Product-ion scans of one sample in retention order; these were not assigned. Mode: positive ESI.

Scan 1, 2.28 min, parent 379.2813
Big peaks (40-100%): m/z 184.9971; 149.0204; 250.0774; 362.1955; 304.8942; 123.1163
Mid-size peaks (10-40%): m/z 361.2225; 123.1223; 269.2492; 269.2179

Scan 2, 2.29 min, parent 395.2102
Big peaks (40-100%): m/z 201.0443; 313.1671
Mid-size peaks (10-40%): m/z 219.0539; 140.9831
Small peaks (0-10%): m/z 156.9729; 170.9933; 243.0877; 354.1919; 331.1729; 173.0145

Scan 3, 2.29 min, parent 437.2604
Big peaks (40-100%): m/z 377.1985
Mid-size peaks (10-40%): m/z 395.2069; 295.1954; 313.2058
Small peaks (0-10%): m/z 59.0621; 355.2089

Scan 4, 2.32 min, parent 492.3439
Big peaks (40-100%): m/z 492.3427
Mid-size peaks (10-40%): m/z 475.2954; 363.1725; 419.2327
Small peaks (0-10%): m/z 307.1090; 251.0475; 433.2758; 195.0361; 434.2692; 161.0981

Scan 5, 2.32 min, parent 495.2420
Big peaks (40-100%): m/z 239.0017; 495.2354
Mid-size peaks (10-40%): m/z 217.0189; 393.1697; 435.2045; 377.1981
Small peaks (0-10%): m/z 295.1842; 295.2091; 453.2204; 118.9164

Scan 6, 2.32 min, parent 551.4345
Big peaks (40-100%): m/z 295.1952; 551.4308; 313.2070
Small peaks (0-10%): m/z 331.2261; 491.2175

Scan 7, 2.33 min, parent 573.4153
Big peaks (40-100%): m/z 573.4194; 453.1820; 471.1884
Mid-size peaks (10-40%): m/z 513.1956
Small peaks (0-10%): m/z 195.0343; 317.1831; 513.2454; 256.9681; 393.1375; 515.2809

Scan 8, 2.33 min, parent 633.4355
Big peaks (40-100%): m/z 573.4202
Mid-size peaks (10-40%): m/z 591.4296; 377.1896; 453.1749
Small peaks (0-10%): m/z 633.4341; 395.2076; 513.1207; 513.2134

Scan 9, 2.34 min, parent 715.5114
Big peaks (40-100%): m/z 655.4194; 715.5104
Mid-size peaks (10-40%): m/z 459.1985; 301.2075
Small peaks (0-10%): m/z 656.3949; 59.0621

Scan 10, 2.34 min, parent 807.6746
Big peaks (40-100%): m/z 551.4389; 747.3740
Mid-size peaks (10-40%): m/z 295.1963; 687.3458; 807.6674; 313.2085; 747.4854
Small peaks (0-10%): m/z 769.6469

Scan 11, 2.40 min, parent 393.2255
Big peaks (40-100%): m/z 376.2600
Mid-size peaks (10-40%): m/z 149.0258
Small peaks (0-10%): m/z 376.2299; 302.1917; 288.9477; 59.0655; 291.9072

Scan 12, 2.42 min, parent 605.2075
Big peaks (40-100%): m/z 605.2090; 217.0159; 411.0469
Mid-size peaks (10-40%): m/z 59.0624

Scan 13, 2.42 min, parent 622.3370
Big peaks (40-100%): m/z 622.3414
Mid-size peaks (10-40%): m/z 562.3135; 506.2984; 399.3328
Small peaks (0-10%): m/z 104.1079; 447.2076; 417.3380; 381.3182; 605.4243; 562.3402

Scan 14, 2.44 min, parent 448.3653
Big peaks (40-100%): m/z 448.3679; 59.0631
Mid-size peaks (10-40%): m/z 195.0380
Small peaks (0-10%): m/z 254.0986; 196.0388; 116.9692; 253.0880; 372.0529; 253.0954

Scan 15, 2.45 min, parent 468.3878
Big peaks (40-100%): m/z 468.3829; 451.3599
Mid-size peaks (10-40%): m/z 133.0887; 283.1711; 451.3889; 89.0596; 395.1637; 127.1155; 283.1780
Small peaks (0-10%): m/z 307.1862

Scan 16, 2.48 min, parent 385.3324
Big peaks (40-100%): m/z 385.3356
Mid-size peaks (10-40%): m/z 59.0647; 348.7911
Small peaks (0-10%): m/z 123.1160; 186.0029; 264.9923; 350.3192; 367.3438; 152.0192; 244.1495

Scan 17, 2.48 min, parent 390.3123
Big peaks (40-100%): m/z 336.3247; 390.3133; 195.0350; 196.0396; 319.2984
Mid-size peaks (10-40%): m/z 372.0578; 372.3013; 116.9685; 301.2887; 354.3394

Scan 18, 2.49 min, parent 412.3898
Big peaks (40-100%): m/z 376.3192; 412.3881
Mid-size peaks (10-40%): m/z 59.0630; 218.0187; 217.0174
Small peaks (0-10%): m/z 311.2972

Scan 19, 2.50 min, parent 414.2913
Big peaks (40-100%): m/z 376.3158; 414.2921
Mid-size peaks (10-40%): m/z 294.0085; 354.2383; 312.0154; 250.9950; 233.9864; 251.9921; 312.9688
Small peaks (0-10%): m/z 295.1966

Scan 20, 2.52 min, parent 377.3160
Big peaks (40-100%): m/z 256.9648; 377.3170
Mid-size peaks (10-40%): m/z 274.9738; 336.1831; 123.1177
Small peaks (0-10%): m/z 354.1957; 195.0338; 340.7710; 317.0283; 214.9495

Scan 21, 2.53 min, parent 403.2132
Big peaks (40-100%): m/z 403.2104
Mid-size peaks (10-40%): m/z 342.9763; 254.9508
Small peaks (0-10%): m/z 312.3126; 282.9718; 298.9895

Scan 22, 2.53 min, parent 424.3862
Big peaks (40-100%): m/z 239.1458; 407.3367
Mid-size peaks (10-40%): m/z 133.0864; 424.3904; 149.0240; 177.1158; 59.0660
Small peaks (0-10%): m/z 174.9218; 321.2156; 129.0889

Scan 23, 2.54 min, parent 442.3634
Big peaks (40-100%): m/z 322.2142; 340.2266
Mid-size peaks (10-40%): m/z 321.2118; 382.2355; 59.0632; 339.2236; 311.2935
Small peaks (0-10%): m/z 327.2965; 400.2422; 277.9835

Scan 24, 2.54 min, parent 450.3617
Big peaks (40-100%): m/z 195.0363; 450.3658
Mid-size peaks (10-40%): m/z 59.0642
Small peaks (0-10%): m/z 116.9707

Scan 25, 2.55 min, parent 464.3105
Big peaks (40-100%): m/z 464.3164; 404.2091; 429.0789
Mid-size peaks (10-40%): m/z 431.0984; 343.0168; 447.1053; 431.1072; 342.0203
Small peaks (0-10%): m/z 195.0344

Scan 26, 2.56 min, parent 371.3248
Big peaks (40-100%): m/z 195.0318; 59.0617; 116.9676
Mid-size peaks (10-40%): m/z 329.0048; 268.9422; 310.9971; 293.0052; 319.3009
Small peaks (0-10%): m/z 184.8612; 354.3339

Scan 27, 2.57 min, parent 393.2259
Big peaks (40-100%): m/z 376.2625
Mid-size peaks (10-40%): m/z 149.0246
Small peaks (0-10%): m/z 253.0443; 333.0051; 302.1910; 293.1889; 292.2134; 272.9355; 195.0391; 81.0715

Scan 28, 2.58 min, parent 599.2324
Big peaks (40-100%): m/z 557.1849
Mid-size peaks (10-40%): m/z 599.2252; 226.9833; 479.1373
Small peaks (0-10%): m/z 538.9525; 439.1083; 395.2403

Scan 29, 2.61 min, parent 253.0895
Big peaks (40-100%): m/z 195.0362; 116.9675
Mid-size peaks (10-40%): m/z 59.0628; 253.0885
Small peaks (0-10%): m/z 134.9781

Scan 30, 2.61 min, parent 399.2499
Big peaks (40-100%): m/z 399.2462; 338.9671; 299.1602
Mid-size peaks (10-40%): m/z 256.9626; 199.0767; 214.9537; 274.9713; 338.8847
Small peaks (0-10%): m/z 339.9755; 338.9938

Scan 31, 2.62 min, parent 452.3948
Big peaks (40-100%): m/z 239.1484; 435.3619; 452.3887
Mid-size peaks (10-40%): m/z 399.3267; 417.3267; 133.0846; 341.0211
Small peaks (0-10%): m/z 89.0597; 177.1094; 258.2795

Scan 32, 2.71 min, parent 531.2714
Big peaks (40-100%): m/z 531.2693
Mid-size peaks (10-40%): m/z 119.0866; 195.0361; 390.9699; 133.0687
Small peaks (0-10%): m/z 408.9828; 364.8734; 322.9132

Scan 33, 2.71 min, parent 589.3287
Big peaks (40-100%): m/z 395.0682; 201.0450; 511.2861
Mid-size peaks (10-40%): m/z 485.2225; 59.0628; 395.0966; 195.0359; 59.0718; 219.0642
Small peaks (0-10%): m/z 425.1941

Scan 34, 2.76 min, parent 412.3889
Big peaks (40-100%): m/z 412.3908; 59.0630
Mid-size peaks (10-40%): m/z 217.0171; 218.0214
Small peaks (0-10%): m/z 352.0324; 232.9824; 293.0033; 310.9685; 232.9949; 150.0271

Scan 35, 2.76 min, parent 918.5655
Big peaks (40-100%): m/z 901.3733; 637.3053
Mid-size peaks (10-40%): m/z 883.3521; 918.5729; 581.2401
Small peaks (0-10%): m/z 765.2762; 883.4026

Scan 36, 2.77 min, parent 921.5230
Big peaks (40-100%): m/z 904.3800; 285.2228
Mid-size peaks (10-40%): m/z 786.3073; 161.0944
Small peaks (0-10%): m/z 667.2218; 193.1598; 267.2151; 903.3731; 375.1507

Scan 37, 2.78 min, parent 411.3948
Big peaks (40-100%): m/z 217.0187
Mid-size peaks (10-40%): m/z 149.0229; 59.0631
Small peaks (0-10%): m/z 411.3967; 394.3589; 293.0044; 150.0286; 351.0574

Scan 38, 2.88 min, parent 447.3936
Big peaks (40-100%): m/z 447.3948; 195.0361
Mid-size peaks (10-40%): m/z 253.0906; 374.3067; 371.0585
Small peaks (0-10%): m/z 59.0628; 116.9675; 308.2581; 389.0613; 298.9761

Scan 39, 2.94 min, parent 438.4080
Big peaks (40-100%): m/z 239.1487; 421.3505
Mid-size peaks (10-40%): m/z 59.0631; 133.0856; 89.0598
Small peaks (0-10%): m/z 403.3199; 177.1105; 149.0190; 256.9655; 403.2412

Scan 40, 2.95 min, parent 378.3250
Big peaks (40-100%): m/z 378.3235
Mid-size peaks (10-40%): m/z 123.1163
Small peaks (0-10%): m/z 81.0715; 256.9682; 257.9662; 341.7772; 274.9803; 275.9724; 361.3074; 57.0724

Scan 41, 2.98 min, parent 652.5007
Big peaks (40-100%): m/z 652.4935; 309.2783
Mid-size peaks (10-40%): m/z 635.4698
Small peaks (0-10%): m/z 635.3275; 570.2349

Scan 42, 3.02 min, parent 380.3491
Big peaks (40-100%): m/z 363.3217; 380.3504
Mid-size peaks (10-40%): m/z 195.1228; 251.0463
Small peaks (0-10%): m/z 345.3184; 287.2382; 149.0233; 214.9541; 95.0861; 215.9567

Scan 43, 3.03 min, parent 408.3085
Big peaks (40-100%): m/z 250.1787; 408.3080; 221.1742
Mid-size peaks (10-40%): m/z 266.1722; 406.2897; 362.3029; 206.1509
Small peaks (0-10%): m/z 81.0191; 178.1184; 192.1340

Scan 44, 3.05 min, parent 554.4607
Big peaks (40-100%): m/z 371.1010; 355.0695
Mid-size peaks (10-40%): m/z 223.0632; 281.0509; 266.9981
Small peaks (0-10%): m/z 537.1479; 297.0821; 207.0319; 285.0098; 519.1392

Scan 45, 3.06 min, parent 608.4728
Big peaks (40-100%): m/z 608.4681; 309.2788
Mid-size peaks (10-40%): m/z 591.4384
Small peaks (0-10%): m/z 591.3542; 133.0858; 548.3147

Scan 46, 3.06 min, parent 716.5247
Big peaks (40-100%): m/z 681.4870; 425.2509; 443.2620
Mid-size peaks (10-40%): m/z 699.4937; 255.1593; 699.4121; 511.4097; 681.5104; 483.3634; 483.3731

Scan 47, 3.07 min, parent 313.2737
Big peaks (40-100%): m/z 225.2197; 253.2141; 149.0246; 91.0553
Mid-size peaks (10-40%): m/z 205.0863; 217.1987; 57.0723
Small peaks (0-10%): m/z 296.2713; 109.1058; 183.1310

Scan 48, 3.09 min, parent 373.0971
Big peaks (40-100%): m/z 357.0704
Mid-size peaks (10-40%): m/z 356.1108; 289.9442; 270.9694; 268.9979
Small peaks (0-10%): m/z 271.9344; 268.9893; 59.0621; 232.9917; 73.0461

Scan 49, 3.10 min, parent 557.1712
Big peaks (40-100%): m/z 374.0987; 373.1006; 358.0690; 372.1014; 357.0657
Mid-size peaks (10-40%): m/z 557.1786; 356.0708; 225.0606; 223.0649; 540.1567

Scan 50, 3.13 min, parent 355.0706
Big peaks (40-100%): m/z 355.0686
Mid-size peaks (10-40%): m/z 266.9967; 73.0484; 250.9780; 268.9792
Small peaks (0-10%): m/z 285.0108; 190.9055; 234.9860; 166.0795; 234.9027

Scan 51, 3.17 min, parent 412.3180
Big peaks (40-100%): m/z 275.2588; 412.3176
Mid-size peaks (10-40%): m/z 218.0204; 217.0169; 395.2907; 107.0706
Small peaks (0-10%): m/z 352.0426; 89.0613; 311.0179; 232.9816

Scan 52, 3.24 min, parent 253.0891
Big peaks (40-100%): m/z 195.0365; 116.9682
Mid-size peaks (10-40%): m/z 59.0630; 253.0923
Small peaks (0-10%): m/z 134.9775

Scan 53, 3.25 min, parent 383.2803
Big peaks (40-100%): m/z 323.2266; 341.2372
Small peaks (0-10%): m/z 359.2512

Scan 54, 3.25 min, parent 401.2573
Big peaks (40-100%): m/z 323.2236; 289.0670
Mid-size peaks (10-40%): m/z 355.3250; 215.0329; 175.1532; 343.2326; 301.1422
Small peaks (0-10%): m/z 240.2357; 383.3177; 343.1921

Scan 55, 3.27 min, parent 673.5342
Big peaks (40-100%): m/z 329.2408; 673.5354
Mid-size peaks (10-40%): m/z 367.2862
Small peaks (0-10%): m/z 631.5211; 389.2604

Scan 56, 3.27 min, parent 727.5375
Big peaks (40-100%): m/z 667.5171
Mid-size peaks (10-40%): m/z 443.2677; 607.4984; 309.2115; 323.2235; 727.5341; 383.2502
Small peaks (0-10%): m/z 341.2376; 327.2199

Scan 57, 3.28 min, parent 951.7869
Big peaks (40-100%): m/z 667.5185
Mid-size peaks (10-40%): m/z 951.7844; 891.7581; 607.5046
Small peaks (0-10%): m/z 685.5361; 323.2267; 891.8141

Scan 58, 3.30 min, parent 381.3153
Big peaks (40-100%): m/z 381.3193; 341.2385; 323.2320
Mid-size peaks (10-40%): m/z 363.2989; 363.3164; 239.0047; 251.0516; 242.9350; 364.3232
Small peaks (0-10%): m/z 215.1965

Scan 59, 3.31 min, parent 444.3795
Big peaks (40-100%): m/z 444.3780; 59.0628
Mid-size peaks (10-40%): m/z 324.2297
Small peaks (0-10%): m/z 342.2398; 323.2207; 384.2522; 310.2144

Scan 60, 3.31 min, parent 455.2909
Big peaks (40-100%): m/z 150.0291; 261.1364; 261.1109
Mid-size peaks (10-40%): m/z 369.2234; 334.9346; 59.0641; 335.0598; 201.0442; 195.0383

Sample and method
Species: Mus musculus
Run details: method: positive ion mode; genotype: db/m control; health: control; material: Retina
Study: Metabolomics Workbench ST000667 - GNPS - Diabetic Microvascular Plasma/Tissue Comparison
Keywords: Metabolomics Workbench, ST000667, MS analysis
